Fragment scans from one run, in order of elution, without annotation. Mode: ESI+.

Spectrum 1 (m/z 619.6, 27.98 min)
|Peak m/z|I(rel)|
|---|---|
|181.1|84|
|313.5|129|
|335.2|157|
|341.3|154|
|363.3|107|
|409.4|193|
|499.6|1000|
|500.6|229|
|513.1|90|
|535.7|95|
|539.6|284|
|557.4|110|
|601.7|190|
|619.5|725|

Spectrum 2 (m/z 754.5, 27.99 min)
|Peak m/z|I(rel)|
|---|---|
|523.6|550|
|535.4|395|
|560.5|385|
|618.2|738|
|667.1|248|
|686.0|447|
|693.9|449|
|695.9|355|
|708.0|547|
|722.2|270|
|731.3|509|
|735.9|1000|
|738.3|401|
|743.2|413|

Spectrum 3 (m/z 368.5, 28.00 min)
|Peak m/z|I(rel)|
|---|---|
|181.9|62|
|280.9|49|
|301.3|92|
|307.3|37|
|309.3|63|
|310.3|59|
|311.2|92|
|324.7|38|
|327.3|46|
|336.3|291|
|337.3|562|
|350.9|118|
|353.7|36|
|368.7|1000|

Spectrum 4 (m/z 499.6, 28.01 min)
|Peak m/z|I(rel)|
|---|---|
|329.1|746|
|330.3|200|
|343.2|502|
|362.9|324|
|399.3|515|
|413.3|706|
|427.3|413|
|430.8|1000|
|439.4|239|
|441.4|317|
|467.4|500|
|481.2|383|
|490.6|245|
|499.5|840|

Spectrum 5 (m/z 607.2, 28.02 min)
|Peak m/z|I(rel)|
|---|---|
|236.8|308|
|256.2|265|
|311.8|760|
|395.4|230|
|404.7|340|
|481.0|265|
|494.9|235|
|535.7|307|
|539.0|726|
|549.4|679|
|574.4|1000|
|575.8|498|
|589.5|242|
|598.1|478|

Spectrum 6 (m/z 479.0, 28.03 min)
|Peak m/z|I(rel)|
|---|---|
|321.1|152|
|342.8|107|
|390.2|107|
|391.4|124|
|407.6|59|
|410.4|133|
|411.1|1000|
|417.6|105|
|419.4|68|
|421.4|67|
|433.4|115|
|447.2|581|
|460.5|83|
|461.5|176|

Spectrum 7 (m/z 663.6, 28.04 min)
|Peak m/z|I(rel)|
|---|---|
|495.4|83|
|543.5|179|
|551.4|587|
|607.4|1000|
|663.4|161|

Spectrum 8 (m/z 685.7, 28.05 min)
|Peak m/z|I(rel)|
|---|---|
|326.5|148|
|549.0|107|
|585.5|135|
|617.2|278|
|625.6|1000|
|626.6|295|
|627.7|174|
|653.4|550|
|654.4|272|
|662.3|166|
|667.8|266|
|668.5|111|
|669.6|144|
|685.6|424|

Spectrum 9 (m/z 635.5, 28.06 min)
|Peak m/z|I(rel)|
|---|---|
|340.5|263|
|351.5|242|
|363.0|246|
|491.3|603|
|551.1|254|
|567.9|277|
|586.3|499|
|602.4|396|
|603.5|1000|
|616.5|511|
|617.7|828|
|619.0|492|
|619.7|288|
|635.6|240|

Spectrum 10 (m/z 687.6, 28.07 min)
|Peak m/z|I(rel)|
|---|---|
|309.1|53|
|449.2|42|
|543.4|50|
|619.6|1000|
|625.7|53|
|627.6|154|
|629.6|70|
|649.6|91|
|654.7|44|
|655.7|97|
|657.8|66|
|669.6|132|
|670.7|51|
|687.6|104|

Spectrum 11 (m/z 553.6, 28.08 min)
|Peak m/z|I(rel)|
|---|---|
|293.4|59|
|313.2|1000|
|314.3|113|
|328.3|108|
|397.5|80|
|418.2|149|
|485.3|150|
|493.5|164|
|495.6|65|
|518.7|84|
|521.4|186|
|535.5|107|
|543.0|59|
|553.5|301|

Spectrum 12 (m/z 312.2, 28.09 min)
|Peak m/z|I(rel)|
|---|---|
|109.1|343|
|122.2|237|
|125.0|417|
|137.9|393|
|142.9|426|
|151.1|322|
|176.1|304|
|243.9|616|
|253.1|243|
|268.0|526|
|279.3|788|
|280.2|673|
|294.4|1000|
|312.5|565|

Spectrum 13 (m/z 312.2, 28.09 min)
|Peak m/z|I(rel)|
|---|---|
|142.9|808|
|144.0|562|
|173.0|267|
|175.9|578|
|193.1|256|
|209.4|541|
|253.1|477|
|269.2|291|
|279.3|1000|
|280.1|837|
|293.2|712|
|294.4|786|
|298.1|310|
|312.4|530|

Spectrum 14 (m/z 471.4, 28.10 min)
|Peak m/z|I(rel)|
|---|---|
|219.0|248|
|329.3|603|
|330.3|1000|
|331.3|212|
|387.3|593|
|403.1|286|
|405.0|323|
|413.4|172|
|435.1|156|
|438.5|181|
|439.3|272|
|452.5|183|
|453.4|187|
|471.4|617|

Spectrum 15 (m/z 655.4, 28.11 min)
|Peak m/z|I(rel)|
|---|---|
|311.3|218|
|473.9|88|
|477.5|77|
|479.5|84|
|519.2|107|
|549.7|118|
|605.8|82|
|616.6|262|
|622.8|191|
|623.6|1000|
|625.9|147|
|636.9|88|
|637.7|125|
|655.5|453|

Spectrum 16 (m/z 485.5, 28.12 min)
|Peak m/z|I(rel)|
|---|---|
|171.0|113|
|197.0|173|
|283.3|134|
|309.3|184|
|329.2|1000|
|330.3|709|
|331.3|389|
|345.0|419|
|411.3|100|
|417.3|168|
|443.5|121|
|453.1|789|
|454.3|210|
|485.4|175|

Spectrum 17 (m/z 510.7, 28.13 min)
|Peak m/z|I(rel)|
|---|---|
|205.2|130|
|244.5|124|
|283.2|192|
|342.2|541|
|352.5|158|
|379.7|120|
|436.6|253|
|439.1|123|
|443.1|137|
|450.4|139|
|478.2|409|
|479.4|556|
|493.3|1000|
|510.5|257|

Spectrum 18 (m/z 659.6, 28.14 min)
|Peak m/z|I(rel)|
|---|---|
|403.2|222|
|405.4|389|
|455.1|284|
|523.1|1000|
|591.4|248|
|601.7|371|
|607.6|344|
|621.9|213|
|626.9|360|
|627.6|606|
|640.5|236|
|641.6|427|
|643.5|598|
|659.6|419|

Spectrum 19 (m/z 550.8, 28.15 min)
|Peak m/z|I(rel)|
|---|---|
|214.0|113|
|261.4|80|
|298.4|1000|
|299.4|171|
|323.3|76|
|465.4|147|
|479.6|87|
|482.7|72|
|491.5|188|
|493.5|130|
|518.4|198|
|519.6|95|
|542.2|134|
|550.8|708|

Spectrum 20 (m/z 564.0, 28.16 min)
|Peak m/z|I(rel)|
|---|---|
|311.4|203|
|427.2|376|
|475.4|422|
|495.2|553|
|503.6|457|
|505.7|283|
|512.2|259|
|530.9|369|
|531.6|1000|
|534.2|224|
|545.7|293|
|547.4|562|
|549.1|254|
|557.2|224|

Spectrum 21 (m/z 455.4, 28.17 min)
|Peak m/z|I(rel)|
|---|---|
|253.9|106|
|283.3|108|
|315.2|126|
|329.2|602|
|353.3|157|
|365.4|140|
|367.5|105|
|387.3|1000|
|395.4|116|
|397.3|125|
|422.5|102|
|423.3|361|
|436.4|150|
|437.5|234|

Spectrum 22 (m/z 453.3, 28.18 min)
|Peak m/z|I(rel)|
|---|---|
|265.1|142|
|291.3|198|
|299.4|157|
|317.3|236|
|321.2|136|
|341.3|168|
|365.4|261|
|371.4|227|
|385.2|1000|
|393.3|295|
|420.4|452|
|421.3|754|
|435.4|850|
|453.5|153|

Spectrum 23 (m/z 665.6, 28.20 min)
|Peak m/z|I(rel)|
|---|---|
|409.3|73|
|491.4|101|
|496.5|71|
|551.5|171|
|552.5|730|
|553.5|132|
|607.8|302|
|608.4|1000|
|609.5|287|
|665.5|55|

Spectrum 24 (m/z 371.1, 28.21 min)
|Peak m/z|I(rel)|
|---|---|
|234.9|113|
|268.3|698|
|283.0|208|
|301.0|115|
|302.3|978|
|303.4|124|
|310.5|197|
|320.9|107|
|329.3|247|
|338.3|620|
|339.3|581|
|352.7|245|
|353.9|111|
|355.1|1000|

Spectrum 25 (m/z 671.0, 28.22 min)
|Peak m/z|I(rel)|
|---|---|
|232.2|245|
|254.6|202|
|534.8|276|
|573.3|246|
|602.0|463|
|603.0|251|
|606.9|228|
|614.0|197|
|626.2|215|
|638.5|1000|
|639.6|481|
|642.1|278|
|653.2|511|
|661.5|178|

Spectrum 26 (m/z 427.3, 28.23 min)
|Peak m/z|I(rel)|
|---|---|
|185.0|263|
|188.9|138|
|282.1|94|
|301.2|431|
|315.2|160|
|323.7|364|
|324.4|1000|
|329.2|118|
|352.4|148|
|359.2|358|
|366.6|137|
|394.4|247|
|395.3|541|
|427.5|209|

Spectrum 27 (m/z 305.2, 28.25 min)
|Peak m/z|I(rel)|
|---|---|
|90.9|85|
|212.2|1000|
|213.4|203|
|220.3|43|
|245.2|120|
|259.2|94|
|272.2|71|
|273.0|299|
|287.2|304|
|305.3|403|

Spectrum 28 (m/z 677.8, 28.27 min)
|Peak m/z|I(rel)|
|---|---|
|343.4|96|
|399.3|104|
|400.7|163|
|419.6|86|
|477.7|97|
|575.9|158|
|608.9|102|
|619.5|158|
|645.6|283|
|659.0|93|
|660.3|114|
|662.9|125|
|668.4|117|
|677.7|1000|

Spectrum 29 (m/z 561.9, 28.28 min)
|Peak m/z|I(rel)|
|---|---|
|225.3|56|
|281.3|132|
|305.5|66|
|333.5|58|
|426.6|72|
|493.2|304|
|494.1|59|
|503.4|83|
|506.4|86|
|529.5|1000|
|543.5|150|
|545.9|208|
|547.0|308|
|552.5|88|

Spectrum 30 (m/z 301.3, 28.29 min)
|Peak m/z|I(rel)|
|---|---|
|111.4|93|
|175.0|86|
|213.1|111|
|226.2|116|
|227.0|86|
|240.2|1000|
|243.1|171|
|244.2|262|
|245.2|225|
|258.1|82|
|265.2|199|
|269.2|406|
|271.1|153|
|283.0|114|

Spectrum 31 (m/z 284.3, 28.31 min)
|Peak m/z|I(rel)|
|---|---|
|88.0|295|
|102.0|516|
|115.9|467|
|121.0|102|
|130.0|111|
|172.1|336|
|186.3|263|
|200.1|269|
|214.1|173|
|226.1|140|
|228.3|176|
|252.2|233|
|266.5|204|
|284.4|1000|

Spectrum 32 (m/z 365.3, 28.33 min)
|Peak m/z|I(rel)|
|---|---|
|125.9|139|
|185.0|359|
|203.0|464|
|240.5|44|
|262.2|1000|
|277.2|124|
|290.2|55|
|305.2|159|
|307.3|931|
|333.3|337|
|347.2|253|

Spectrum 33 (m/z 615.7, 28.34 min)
|Peak m/z|I(rel)|
|---|---|
|177.0|104|
|178.9|802|
|180.0|93|
|195.0|271|
|262.9|113|
|279.2|320|
|363.3|619|
|364.3|89|
|531.6|1000|
|532.6|346|
|583.4|132|
|584.7|47|
|597.3|98|
|615.5|148|

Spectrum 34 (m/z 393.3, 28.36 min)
|Peak m/z|I(rel)|
|---|---|
|125.9|108|
|249.0|102|
|281.2|86|
|290.2|684|
|305.2|54|
|309.2|55|
|331.4|67|
|333.3|174|
|335.2|637|
|349.2|55|
|352.2|269|
|361.2|255|
|375.3|151|
|393.2|1000|

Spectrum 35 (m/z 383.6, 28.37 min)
|Peak m/z|I(rel)|
|---|---|
|267.2|142|
|280.3|144|
|295.1|268|
|301.3|308|
|308.3|169|
|309.3|121|
|321.3|218|
|323.2|119|
|325.3|126|
|342.3|255|
|351.2|1000|
|352.1|191|
|365.3|395|
|366.3|182|

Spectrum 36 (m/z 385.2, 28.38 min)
|Peak m/z|I(rel)|
|---|---|
|239.2|111|
|241.5|93|
|272.2|196|
|297.2|92|
|302.4|190|
|317.3|465|
|323.8|132|
|324.6|265|
|352.4|608|
|353.3|1000|
|364.4|110|
|366.3|103|
|367.3|291|
|385.3|124|

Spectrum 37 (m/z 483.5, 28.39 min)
|Peak m/z|I(rel)|
|---|---|
|255.4|83|
|269.3|71|
|283.3|122|
|329.2|1000|
|330.2|135|
|343.2|611|
|344.3|109|
|408.5|69|
|415.4|77|
|422.6|95|
|450.5|268|
|451.3|441|
|465.3|141|
|466.5|71|

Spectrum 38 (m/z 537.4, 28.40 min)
|Peak m/z|I(rel)|
|---|---|
|281.3|1000|
|282.5|376|
|417.3|202|
|461.2|240|
|469.3|216|
|477.5|261|
|478.5|230|
|479.4|209|
|504.6|209|
|505.4|274|
|515.5|249|
|518.7|178|
|519.7|313|
|529.2|182|

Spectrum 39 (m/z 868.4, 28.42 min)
|Peak m/z|I(rel)|
|---|---|
|301.4|97|
|569.5|224|
|583.7|562|
|766.0|175|
|783.6|185|
|807.9|210|
|808.8|112|
|809.9|1000|
|810.9|463|
|824.0|208|
|849.9|406|
|850.8|272|
|852.3|97|
|859.0|132|

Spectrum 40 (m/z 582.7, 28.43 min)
|Peak m/z|I(rel)|
|---|---|
|301.3|788|
|302.3|1000|
|303.5|350|
|322.5|285|
|461.7|357|
|523.3|300|
|525.4|337|
|550.5|453|
|551.5|640|
|564.4|322|
|565.4|540|
|573.2|627|
|573.9|281|
|582.4|748|

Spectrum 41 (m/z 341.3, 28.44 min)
|Peak m/z|I(rel)|
|---|---|
|109.0|113|
|111.0|139|
|249.3|199|
|253.2|105|
|265.3|116|
|267.2|128|
|273.1|117|
|285.2|295|
|296.3|242|
|305.3|104|
|309.3|1000|
|323.2|162|
|325.1|99|
|341.5|176|

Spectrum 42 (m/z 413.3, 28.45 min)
|Peak m/z|I(rel)|
|---|---|
|134.9|80|
|170.9|90|
|189.0|128|
|301.2|1000|
|302.3|67|
|329.2|81|
|380.4|91|
|381.4|303|
|395.4|48|
|413.4|49|

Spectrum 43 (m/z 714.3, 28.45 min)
|Peak m/z|I(rel)|
|---|---|
|283.2|208|
|461.5|282|
|585.6|210|
|593.5|202|
|612.8|230|
|629.8|489|
|653.7|294|
|654.7|423|
|655.8|696|
|656.8|666|
|681.6|670|
|695.7|1000|
|704.7|212|
|705.4|350|

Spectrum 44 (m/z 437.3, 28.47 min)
|Peak m/z|I(rel)|
|---|---|
|301.2|438|
|369.1|1000|
|405.4|44|
|437.2|119|

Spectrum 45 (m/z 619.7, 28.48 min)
|Peak m/z|I(rel)|
|---|---|
|279.3|85|
|309.2|92|
|313.3|787|
|335.4|645|
|341.3|743|
|363.4|833|
|499.5|269|
|500.5|312|
|539.5|85|
|557.5|80|
|587.4|153|
|601.7|92|
|610.3|87|
|619.6|1000|

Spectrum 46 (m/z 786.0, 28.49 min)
|Peak m/z|I(rel)|
|---|---|
|532.0|200|
|649.4|148|
|685.7|180|
|700.8|118|
|711.8|247|
|725.9|1000|
|727.0|304|
|727.9|486|
|728.9|112|
|753.9|378|
|754.7|192|
|762.3|114|
|767.6|626|
|785.6|375|

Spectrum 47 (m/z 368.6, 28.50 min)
|Peak m/z|I(rel)|
|---|---|
|301.3|1000|
|308.5|41|
|311.0|78|
|327.3|64|
|336.3|173|
|337.2|664|
|340.4|68|
|368.5|742|

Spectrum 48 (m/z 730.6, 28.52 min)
|Peak m/z|I(rel)|
|---|---|
|501.5|261|
|537.8|921|
|619.7|226|
|641.8|222|
|661.7|231|
|662.6|198|
|669.9|235|
|670.7|295|
|671.6|787|
|697.7|542|
|698.8|417|
|711.9|1000|
|712.8|191|
|730.6|568|

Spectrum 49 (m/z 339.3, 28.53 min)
|Peak m/z|I(rel)|
|---|---|
|143.1|233|
|222.9|324|
|251.2|332|
|264.5|245|
|269.3|186|
|271.0|652|
|277.2|201|
|281.1|246|
|293.3|362|
|306.6|852|
|307.3|1000|
|309.1|289|
|319.1|189|
|321.2|323|

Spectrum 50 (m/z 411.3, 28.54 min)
|Peak m/z|I(rel)|
|---|---|
|209.2|69|
|267.3|55|
|301.4|52|
|323.3|89|
|329.4|51|
|343.3|1000|
|351.3|117|
|368.5|47|
|375.3|52|
|378.3|93|
|379.3|727|
|382.7|59|
|393.4|264|

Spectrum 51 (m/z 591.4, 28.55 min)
|Peak m/z|I(rel)|
|---|---|
|255.1|257|
|313.2|452|
|382.4|456|
|415.2|814|
|455.3|1000|
|503.7|364|
|531.6|269|
|558.9|401|
|559.8|752|
|573.0|678|
|573.8|837|
|574.6|249|
|582.4|265|
|591.3|479|

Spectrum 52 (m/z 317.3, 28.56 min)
|Peak m/z|I(rel)|
|---|---|
|107.0|781|
|205.0|221|
|215.2|232|
|220.0|265|
|254.7|251|
|255.3|719|
|261.2|587|
|275.2|251|
|280.3|189|
|284.7|286|
|285.3|807|
|287.3|256|
|299.2|1000|
|300.4|210|

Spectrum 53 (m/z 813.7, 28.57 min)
|Peak m/z|I(rel)|
|---|---|
|473.6|109|
|586.0|135|
|697.6|149|
|745.3|123|
|753.8|786|
|754.8|1000|
|755.9|723|
|768.9|119|
|777.8|186|
|781.3|169|
|781.9|275|
|794.7|328|
|795.9|744|
|807.2|201|

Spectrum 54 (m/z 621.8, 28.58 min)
|Peak m/z|I(rel)|
|---|---|
|314.3|90|
|343.2|119|
|344.2|72|
|364.4|107|
|458.4|53|
|501.3|54|
|561.5|99|
|563.7|58|
|589.5|229|
|603.7|91|
|604.6|59|
|606.6|129|
|611.8|45|
|621.6|1000|

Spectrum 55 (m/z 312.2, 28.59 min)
|Peak m/z|I(rel)|
|---|---|
|110.0|444|
|142.8|180|
|149.2|339|
|174.0|195|
|220.2|206|
|244.2|293|
|250.3|182|
|253.3|206|
|269.2|463|
|280.2|678|
|281.1|418|
|293.2|1000|
|294.3|600|
|312.5|286|

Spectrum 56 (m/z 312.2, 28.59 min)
|Peak m/z|I(rel)|
|---|---|
|100.9|301|
|143.1|227|
|227.0|309|
|256.3|436|
|268.0|333|
|270.2|269|
|279.3|1000|
|280.4|472|
|283.2|230|
|285.0|521|
|293.3|257|
|294.3|376|
|306.9|393|
|312.4|417|

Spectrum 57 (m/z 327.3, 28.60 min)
|Peak m/z|I(rel)|
|---|---|
|186.1|820|
|187.2|360|
|215.9|163|
|226.2|234|
|239.2|179|
|258.9|240|
|267.2|242|
|269.3|171|
|285.1|258|
|291.6|263|
|295.2|1000|
|309.2|576|
|318.8|243|
|327.3|256|

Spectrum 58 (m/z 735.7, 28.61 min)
|Peak m/z|I(rel)|
|---|---|
|463.3|66|
|465.5|90|
|479.4|927|
|480.4|101|
|493.5|1000|
|494.5|196|
|507.4|84|
|537.5|50|
|559.7|267|
|599.1|89|
|667.0|198|
|675.7|59|
|703.5|119|
|735.7|270|

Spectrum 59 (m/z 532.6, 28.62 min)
|Peak m/z|I(rel)|
|---|---|
|412.6|160|
|447.5|146|
|463.5|199|
|464.2|1000|
|468.1|164|
|474.6|254|
|496.5|145|
|500.3|249|
|501.5|477|
|508.1|171|
|514.4|463|
|515.5|304|
|516.6|175|
|532.5|586|

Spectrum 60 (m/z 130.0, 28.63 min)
|Peak m/z|I(rel)|
|---|---|
|56.9|107|
|74.0|353|
|99.9|1000|
|101.8|56|
|130.1|545|

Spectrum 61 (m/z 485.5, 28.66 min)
|Peak m/z|I(rel)|
|---|---|
|255.1|159|
|329.3|688|
|330.2|254|
|345.2|214|
|383.4|143|
|417.1|275|
|419.9|138|
|425.0|219|
|427.3|326|
|453.4|1000|
|466.7|253|
|467.7|214|
|468.8|141|
|485.5|166|

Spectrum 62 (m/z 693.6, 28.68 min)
|Peak m/z|I(rel)|
|---|---|
|211.2|54|
|227.1|102|
|249.1|66|
|437.3|434|
|438.4|42|
|505.4|1000|
|506.5|172|
|661.5|175|
|693.6|229|

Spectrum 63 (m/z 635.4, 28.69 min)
|Peak m/z|I(rel)|
|---|---|
|262.8|387|
|291.5|685|
|340.6|581|
|357.1|317|
|406.4|387|
|494.9|336|
|498.9|383|
|563.7|500|
|567.0|824|
|572.8|329|
|584.9|799|
|603.6|538|
|616.7|1000|
|618.6|360|

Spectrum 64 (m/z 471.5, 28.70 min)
|Peak m/z|I(rel)|
|---|---|
|135.0|237|
|219.1|819|
|329.4|691|
|330.2|860|
|331.2|411|
|387.3|1000|
|397.0|362|
|403.2|281|
|405.1|741|
|411.5|238|
|413.4|239|
|439.6|278|
|453.4|606|
|471.7|925|

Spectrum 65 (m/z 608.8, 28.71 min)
|Peak m/z|I(rel)|
|---|---|
|282.5|434|
|287.2|250|
|463.3|286|
|473.0|338|
|487.4|485|
|521.4|248|
|548.6|251|
|559.4|352|
|565.3|453|
|573.5|289|
|574.1|268|
|590.6|514|
|591.4|1000|
|600.0|652|

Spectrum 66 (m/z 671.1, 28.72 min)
|Peak m/z|I(rel)|
|---|---|
|283.3|88|
|335.2|96|
|340.6|109|
|369.3|137|
|494.3|96|
|503.4|87|
|602.6|132|
|607.5|124|
|613.5|128|
|638.5|425|
|639.6|188|
|652.8|108|
|653.7|148|
|671.5|1000|

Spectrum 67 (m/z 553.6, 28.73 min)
|Peak m/z|I(rel)|
|---|---|
|286.4|549|
|296.4|133|
|313.2|1000|
|314.6|142|
|380.5|145|
|475.7|133|
|493.4|598|
|494.6|168|
|507.2|156|
|521.5|599|
|523.7|224|
|535.5|417|
|536.4|140|
|553.6|272|

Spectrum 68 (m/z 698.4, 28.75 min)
|Peak m/z|I(rel)|
|---|---|
|312.4|579|
|314.9|373|
|358.0|375|
|445.3|539|
|461.4|303|
|557.2|369|
|611.6|325|
|625.7|840|
|630.3|322|
|639.6|408|
|665.5|1000|
|674.1|317|
|682.7|353|
|698.6|906|

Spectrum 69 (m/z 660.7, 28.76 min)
|Peak m/z|I(rel)|
|---|---|
|461.4|484|
|549.6|256|
|571.9|355|
|573.7|401|
|575.8|263|
|619.6|656|
|625.6|1000|
|626.7|279|
|628.6|692|
|637.1|241|
|638.0|273|
|642.7|598|
|643.3|772|
|660.4|280|

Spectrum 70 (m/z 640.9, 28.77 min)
|Peak m/z|I(rel)|
|---|---|
|283.3|381|
|387.4|364|
|388.3|223|
|389.4|222|
|406.0|375|
|419.3|255|
|437.1|710|
|465.6|365|
|573.0|1000|
|604.9|225|
|608.5|675|
|609.5|340|
|623.4|243|
|640.6|789|

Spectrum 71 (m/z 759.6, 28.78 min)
|Peak m/z|I(rel)|
|---|---|
|372.6|153|
|559.6|165|
|585.8|154|
|691.4|454|
|699.0|312|
|701.8|146|
|723.8|196|
|726.7|526|
|727.7|199|
|740.8|334|
|741.9|1000|
|743.7|217|
|748.3|604|
|759.4|936|

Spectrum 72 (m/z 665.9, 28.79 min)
|Peak m/z|I(rel)|
|---|---|
|353.4|582|
|465.5|290|
|477.5|334|
|505.5|958|
|519.6|667|
|551.5|331|
|597.2|432|
|605.4|463|
|609.3|351|
|632.9|372|
|633.5|749|
|647.6|1000|
|648.4|318|
|665.7|530|

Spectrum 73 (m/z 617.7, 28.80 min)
|Peak m/z|I(rel)|
|---|---|
|178.9|315|
|179.9|296|
|181.0|386|
|279.2|190|
|364.3|258|
|365.3|445|
|531.7|259|
|532.5|571|
|533.6|1000|
|534.7|180|
|549.1|187|
|585.5|245|
|608.0|186|
|617.6|479|

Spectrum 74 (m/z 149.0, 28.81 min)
|Peak m/z|I(rel)|
|---|---|
|69.0|51|
|80.9|341|
|93.1|430|
|104.9|151|
|107.0|772|
|117.0|242|
|118.9|39|
|120.9|510|
|131.0|267|
|133.8|114|
|148.9|1000|

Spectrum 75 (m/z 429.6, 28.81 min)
|Peak m/z|I(rel)|
|---|---|
|248.2|114|
|301.3|240|
|311.5|648|
|317.2|242|
|318.3|129|
|341.0|818|
|361.2|166|
|371.2|240|
|387.4|350|
|397.4|404|
|398.2|230|
|411.4|237|
|412.4|134|
|429.5|1000|

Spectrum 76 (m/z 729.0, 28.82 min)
|Peak m/z|I(rel)|
|---|---|
|454.7|607|
|481.4|518|
|570.7|596|
|628.3|505|
|660.9|776|
|668.6|676|
|670.0|419|
|670.9|608|
|671.9|974|
|682.1|728|
|687.9|893|
|697.6|404|
|710.9|1000|
|720.0|668|

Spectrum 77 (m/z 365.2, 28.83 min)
|Peak m/z|I(rel)|
|---|---|
|185.0|719|
|203.0|1000|
|236.9|66|
|245.1|103|
|251.1|67|
|262.3|343|
|277.3|137|
|303.2|66|
|305.1|155|
|307.4|346|
|332.4|115|
|333.2|254|
|346.3|62|
|347.3|238|

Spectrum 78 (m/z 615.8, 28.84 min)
|Peak m/z|I(rel)|
|---|---|
|177.0|57|
|179.0|645|
|179.9|99|
|194.9|163|
|279.1|251|
|280.0|81|
|363.3|570|
|364.4|147|
|479.2|104|
|531.5|1000|
|532.6|426|
|547.1|92|
|583.4|119|
|615.7|77|

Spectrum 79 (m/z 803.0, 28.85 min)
|Peak m/z|I(rel)|
|---|---|
|547.6|148|
|599.0|98|
|667.0|234|
|714.2|106|
|734.7|137|
|743.0|288|
|767.1|168|
|770.8|277|
|771.9|401|
|775.7|79|
|783.5|151|
|784.9|387|
|798.5|115|
|803.3|1000|

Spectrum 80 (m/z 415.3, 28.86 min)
|Peak m/z|I(rel)|
|---|---|
|170.9|85|
|171.8|51|
|189.1|110|
|190.0|91|
|301.1|591|
|302.2|1000|
|303.2|156|

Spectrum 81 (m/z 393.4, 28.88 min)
|Peak m/z|I(rel)|
|---|---|
|193.0|54|
|281.3|848|
|282.3|69|
|290.3|203|
|293.2|50|
|305.2|117|
|325.3|72|
|333.3|94|
|335.3|171|
|349.3|72|
|352.1|88|
|361.2|287|
|375.4|147|
|393.2|1000|

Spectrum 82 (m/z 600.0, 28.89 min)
|Peak m/z|I(rel)|
|---|---|
|210.3|92|
|423.5|217|
|432.3|236|
|433.3|211|
|453.4|172|
|459.8|353|
|463.2|580|
|481.4|176|
|525.7|196|
|531.0|189|
|567.4|1000|
|573.1|145|
|581.5|278|
|582.5|267|

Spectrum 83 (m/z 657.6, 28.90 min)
|Peak m/z|I(rel)|
|---|---|
|463.3|53|
|521.1|128|
|529.7|49|
|569.3|51|
|572.2|37|
|589.1|136|
|606.2|100|
|613.6|70|
|614.5|42|
|624.5|211|
|625.5|70|
|627.9|39|
|639.5|115|
|657.5|1000|

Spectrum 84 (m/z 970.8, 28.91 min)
|Peak m/z|I(rel)|
|---|---|
|811.6|146|
|841.6|112|
|867.8|106|
|882.1|108|
|896.3|146|
|910.0|537|
|910.9|286|
|912.0|166|
|913.0|175|
|924.1|120|
|948.1|211|
|952.0|334|
|953.1|177|
|970.9|1000|

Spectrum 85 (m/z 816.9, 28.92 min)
|Peak m/z|I(rel)|
|---|---|
|426.4|385|
|521.6|835|
|537.6|361|
|722.3|306|
|728.8|248|
|751.3|244|
|754.8|256|
|755.7|335|
|757.1|1000|
|758.8|199|
|785.0|996|
|798.3|309|
|799.1|438|
|816.5|226|

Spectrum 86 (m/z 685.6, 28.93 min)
|Peak m/z|I(rel)|
|---|---|
|427.5|76|
|481.1|81|
|549.0|151|
|616.9|190|
|625.5|1000|
|626.6|288|
|627.8|73|
|641.3|62|
|653.0|167|
|653.7|347|
|667.0|221|
|667.7|180|
|668.7|140|
|685.6|365|

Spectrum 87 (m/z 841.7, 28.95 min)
|Peak m/z|I(rel)|
|---|---|
|585.5|204|
|725.7|122|
|753.9|146|
|773.2|187|
|779.6|144|
|781.9|1000|
|783.0|534|
|783.8|749|
|805.7|99|
|806.3|120|
|809.7|142|
|823.1|284|
|824.0|336|
|825.0|103|

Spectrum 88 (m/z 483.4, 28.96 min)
|Peak m/z|I(rel)|
|---|---|
|195.2|119|
|329.3|1000|
|343.3|515|
|353.6|111|
|395.3|195|
|415.3|343|
|432.2|119|
|450.9|281|
|451.5|324|
|452.3|111|
|453.5|115|
|465.0|494|
|465.7|224|
|483.5|136|

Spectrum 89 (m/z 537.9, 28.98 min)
|Peak m/z|I(rel)|
|---|---|
|225.0|65|
|254.1|57|
|281.3|1000|
|282.2|364|
|292.6|97|
|299.4|147|
|369.4|66|
|469.3|306|
|503.9|50|
|505.4|118|
|508.4|48|
|519.6|138|
|525.5|43|
|537.6|66|

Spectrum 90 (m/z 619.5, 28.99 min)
|Peak m/z|I(rel)|
|---|---|
|180.9|160|
|313.4|190|
|335.3|260|
|341.4|202|
|363.3|231|
|370.6|192|
|483.1|139|
|499.6|482|
|534.5|144|
|545.5|105|
|551.1|143|
|586.8|122|
|601.6|228|
|619.3|1000|

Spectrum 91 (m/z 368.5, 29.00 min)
|Peak m/z|I(rel)|
|---|---|
|185.2|46|
|209.0|51|
|254.2|34|
|279.2|39|
|300.5|83|
|301.3|101|
|308.3|67|
|309.9|52|
|311.3|52|
|327.3|214|
|336.2|129|
|337.3|503|
|351.1|45|
|368.6|1000|

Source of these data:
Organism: Actaea racemosa
Acquired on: LTQ XL
Material: commercial supplement
Dataset: Analysis of botanicals and botanical supplements by LC-MS/MS-based molecular networking: approaches for annotating plant metabolites and authentication
